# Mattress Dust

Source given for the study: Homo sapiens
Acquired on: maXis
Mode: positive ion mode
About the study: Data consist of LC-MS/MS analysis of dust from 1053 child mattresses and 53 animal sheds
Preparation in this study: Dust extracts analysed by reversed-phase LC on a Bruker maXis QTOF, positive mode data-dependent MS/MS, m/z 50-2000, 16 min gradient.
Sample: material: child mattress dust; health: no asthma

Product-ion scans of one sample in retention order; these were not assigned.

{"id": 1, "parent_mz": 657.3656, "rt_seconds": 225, "x": [657.367], "ab": [100]}

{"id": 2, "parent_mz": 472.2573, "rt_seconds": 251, "x": [133.086,166.090,177.113,469.750,472.257], "ab": [7,9,6,8,100]}

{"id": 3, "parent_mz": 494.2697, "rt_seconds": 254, "x": [133.084,144.077,177.114,491.262,491.768,492.258,494.269], "ab": [4,4,4,3,5,5,100]}

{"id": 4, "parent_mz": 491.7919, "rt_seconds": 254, "x": [133.085,166.089], "ab": [100,76]}

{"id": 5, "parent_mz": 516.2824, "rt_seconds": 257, "x": [133.086,144.078,177.113,513.273,513.776,516.283], "ab": [4,5,4,4,4,100]}

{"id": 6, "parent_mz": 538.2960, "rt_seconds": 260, "x": [133.085,144.076,535.295,535.782,538.295], "ab": [5,6,4,3,100]}

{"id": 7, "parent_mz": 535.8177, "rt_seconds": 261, "x": [133.086,144.078,155.104,177.112], "ab": [100,62,50,67]}

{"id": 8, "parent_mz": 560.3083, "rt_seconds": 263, "x": [133.087,144.076,177.113,557.301,557.802,560.309], "ab": [5,5,6,6,6,100]}

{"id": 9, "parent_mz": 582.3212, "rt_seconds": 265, "x": [133.085,144.075,177.113,580.323,582.322], "ab": [6,5,5,5,100]}

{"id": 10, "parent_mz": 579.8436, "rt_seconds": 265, "x": [133.086,144.076,177.113,221.137], "ab": [100,73,87,37]}

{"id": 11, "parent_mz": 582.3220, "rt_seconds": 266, "x": [133.086,144.075,579.320,579.813,582.321], "ab": [7,4,4,10,100]}

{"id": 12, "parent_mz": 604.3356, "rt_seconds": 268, "x": [133.085,144.076,166.090,177.114,188.101,221.137,601.830,604.334], "ab": [4,5,4,6,3,3,3,100]}

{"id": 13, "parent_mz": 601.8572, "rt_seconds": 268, "x": [133.086,144.080,166.091,177.111], "ab": [100,39,52,38]}

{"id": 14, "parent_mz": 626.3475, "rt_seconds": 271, "x": [144.075,177.111,623.846,626.347], "ab": [4,5,5,100]}

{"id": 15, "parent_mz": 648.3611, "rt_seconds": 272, "x": [133.087,144.078,166.093,645.341,648.360], "ab": [6,11,4,6,100]}

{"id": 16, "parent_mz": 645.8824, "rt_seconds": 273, "x": [133.086,134.087,144.078,177.112], "ab": [100,63,95,64]}

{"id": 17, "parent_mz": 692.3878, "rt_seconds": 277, "x": [144.076,177.111,689.393,692.386], "ab": [11,8,5,100]}

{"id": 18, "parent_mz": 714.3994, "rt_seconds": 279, "x": [133.088,144.076,166.088,188.102,714.400], "ab": [10,8,7,5,100]}

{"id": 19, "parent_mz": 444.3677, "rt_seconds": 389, "x": [91.054,95.084,99.044,105.070,107.085,109.101,121.101,133.102,147.117,149.133,161.131,163.148,175.151,225.182,245.228,263.233,307.262,308.268,309.268,323.256,325.272,326.277,444.367], "ab": [6,6,15,5,7,5,6,10,11,6,5,5,6,7,14,10,100,31,5,8,22,10,57]}

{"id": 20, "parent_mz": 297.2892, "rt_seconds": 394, "x": [253.262,297.290], "ab": [13,100]}

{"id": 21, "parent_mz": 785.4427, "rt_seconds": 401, "x": [268.264,269.269,270.271,371.326,372.333,437.193,438.195,439.204], "ab": [62,13,3,14,3,100,28,3]}

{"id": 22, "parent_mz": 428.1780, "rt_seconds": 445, "x": [95.086,107.085,109.101,119.088,121.100,123.115,307.264,308.267,309.269,405.158,423.162,426.356], "ab": [5,3,9,3,4,4,100,34,5,3,3,14]}

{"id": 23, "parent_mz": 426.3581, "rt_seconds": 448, "x": [95.086,109.101,119.085,121.100,123.115,133.101,135.117,307.263,308.266,309.270,426.357], "ab": [6,4,2,4,6,3,3,100,27,4,23]}

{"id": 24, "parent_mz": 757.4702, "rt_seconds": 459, "x": [757.470], "ab": [100]}

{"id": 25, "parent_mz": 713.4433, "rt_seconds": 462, "x": [254.247,713.444], "ab": [2,100]}

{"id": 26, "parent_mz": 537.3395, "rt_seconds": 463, "x": [127.035,254.247,255.250,537.340], "ab": [2,18,3,100]}

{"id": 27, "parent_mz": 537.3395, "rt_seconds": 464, "x": [133.086,254.249,255.251,256.253,287.145,326.210,537.339], "ab": [2,67,14,2,3,4,100]}

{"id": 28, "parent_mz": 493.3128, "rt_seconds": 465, "x": [162.991,254.248,255.251,256.260,331.175,381.188,493.312], "ab": [6,35,10,3,4,3,100]}

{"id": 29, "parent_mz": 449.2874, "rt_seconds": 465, "x": [160.974,162.984,238.166,254.247,255.250,449.286], "ab": [4,3,7,100,22,56]}

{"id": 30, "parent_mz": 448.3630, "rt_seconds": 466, "x": [254.248,255.251,256.252], "ab": [100,22,3]}
